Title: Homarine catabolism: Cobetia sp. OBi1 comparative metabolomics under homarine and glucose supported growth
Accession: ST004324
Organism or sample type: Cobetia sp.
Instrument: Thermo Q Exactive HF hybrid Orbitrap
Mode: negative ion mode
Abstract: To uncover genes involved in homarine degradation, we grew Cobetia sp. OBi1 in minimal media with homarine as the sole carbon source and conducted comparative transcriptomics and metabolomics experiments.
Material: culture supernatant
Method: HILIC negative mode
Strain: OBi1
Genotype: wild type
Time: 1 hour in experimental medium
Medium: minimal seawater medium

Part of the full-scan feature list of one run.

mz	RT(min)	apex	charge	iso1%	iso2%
165.019	16.04	3.9e5	-	-	-
61.001	16.04	3.1e5	-	-	-
138.940	16.04	7.3e4	-	-	-
139.975	16.04	6.8e4	-	-	-
249.970	16.04	6.0e4	-	-	-
406.903	16.07	6.8e4	-	-	-
165.041	16.07	5.5e4	-	-	-
239.088	16.07	5.3e4	-	-	-
250.948	16.09	9.3e4	-	-	-
198.023	16.09	6.1e4	-	-	-
61.001	16.10	3.5e5	-	-	-
144.975	16.10	8.2e4	-	-	-
143.071	16.12	5.1e4	-	-	-
191.057	16.15	9.5e4	-	-	-
174.067	16.15	7.6e4	-	-	-
215.068	16.18	6.6e4	-	-	-
227.136	16.20	8.0e4	-	-	-
227.202	16.20	6.9e4	-	-	-
186.003	16.23	6.7e4	-	-	-
135.035	16.23	5.1e4	-	-	-
61.027	16.26	9.9e4	-	-	-
283.630	16.26	7.1e4	-	-	-
96.984	16.26	6.3e4	-	-	-
61.005	16.26	6.0e4	-	-	-
75.994	16.26	5.6e4	-	-	-
114.934	16.30	6.6e4	-	-	-
200.094	16.31	7.7e4	-	-	-
158.047	16.31	7.6e4	-	-	-
249.971	16.31	5.2e4	-	-	-
127.039	16.31	5.1e4	-	-	-
130.040	16.33	4.0e5	-	-	-
159.067	16.33	3.7e5	-	-	-
141.000	16.33	2.3e5	-	-	-
149.046	16.33	1.9e5	-	-	-
173.083	16.33	1.8e5	-	-	-
190.073	16.33	1.6e5	-	-	-
202.073	16.33	1.5e5	-	-	-
210.079	16.33	1.0e5	-	-	-
183.067	16.33	7.5e4	-	-	-
157.086	16.33	7.3e4	-	-	-
101.035	16.33	7.3e4	-	-	-
160.062	16.33	7.3e4	-	-	-
135.030	16.33	6.5e4	-	-	-
112.985	16.33	6.0e4	-	-	-
138.030	16.34	9.6e4	-	-	-
146.055	16.34	7.4e4	-	-	-
102.055	16.34	6.9e4	-	-	-
162.030	16.34	6.6e4	-	-	-
199.062	16.34	6.4e4	-	-	-
228.051	16.37	7.0e4	-	-	-
66.009	16.39	4.8e5	-	-	-
108.019	16.39	3.6e5	-	-	-
65.997	16.39	3.2e5	-	-	-
125.035	16.39	2.4e5	-	-	-
69.008	16.39	2.1e5	-	-	-
76.003	16.39	2.1e5	-	-	-
161.046	16.39	1.8e5	-	-	-
76.987	16.39	1.4e5	-	-	-
228.089	16.39	1.3e5	-	-	-
201.078	16.39	1.3e5	-	-	-
133.059	16.39	1.2e5	-	-	-
191.094	16.39	9.8e4	-	-	-
120.019	16.39	9.2e4	-	-	-
174.078	16.39	9.1e4	-	-	-
115.014	16.39	8.3e4	-	-	-
162.078	16.39	8.2e4	-	-	-
104.024	16.39	8.1e4	-	-	-
158.072	16.39	8.0e4	-	-	-
98.035	16.41	6.4e4	-	-	-
159.011	16.42	8.2e4	-	-	-
109.941	16.44	1.8e5	-	-	-
156.056	16.44	8.1e4	-	-	-
157.051	16.45	4.1e5	-	-	-
172.062	16.45	1.9e5	-	-	-
160.051	16.45	1.8e5	-	-	-
119.061	16.45	1.1e5	-	-	-
225.089	16.45	9.4e4	-	-	-
135.067	16.45	8.8e4	-	-	-
174.067	16.45	8.4e4	-	-	-
204.913	16.48	6.0e4	-	-	-
161.083	16.50	8.8e4	-	-	-
110.024	16.50	6.8e4	-	-	-
179.057	16.50	5.9e4	-	-	-
136.948	16.52	9.2e4	-	-	-
173.957	16.52	6.7e4	-	-	-
255.100	16.52	5.5e4	-	-	-
152.035	16.53	7.9e4	-	-	-
90.009	16.55	3.3e5	-	-	-
142.040	16.55	9.4e4	-	-	-
112.985	16.55	6.5e4	-	-	-
138.030	16.55	6.1e4	-	-	-
159.030	16.55	5.8e4	-	-	-
135.035	16.55	5.6e4	-	-	-
147.031	16.55	5.4e4	-	-	-
184.938	16.57	2.6e5	-	-	-
61.036	16.60	9.9e4	-	-	-
198.023	16.60	7.1e4	-	-	-
123.019	16.60	6.5e4	-	-	-
174.067	16.60	5.5e4	-	-	-
111.937	16.61	1.1e5	-	-	-
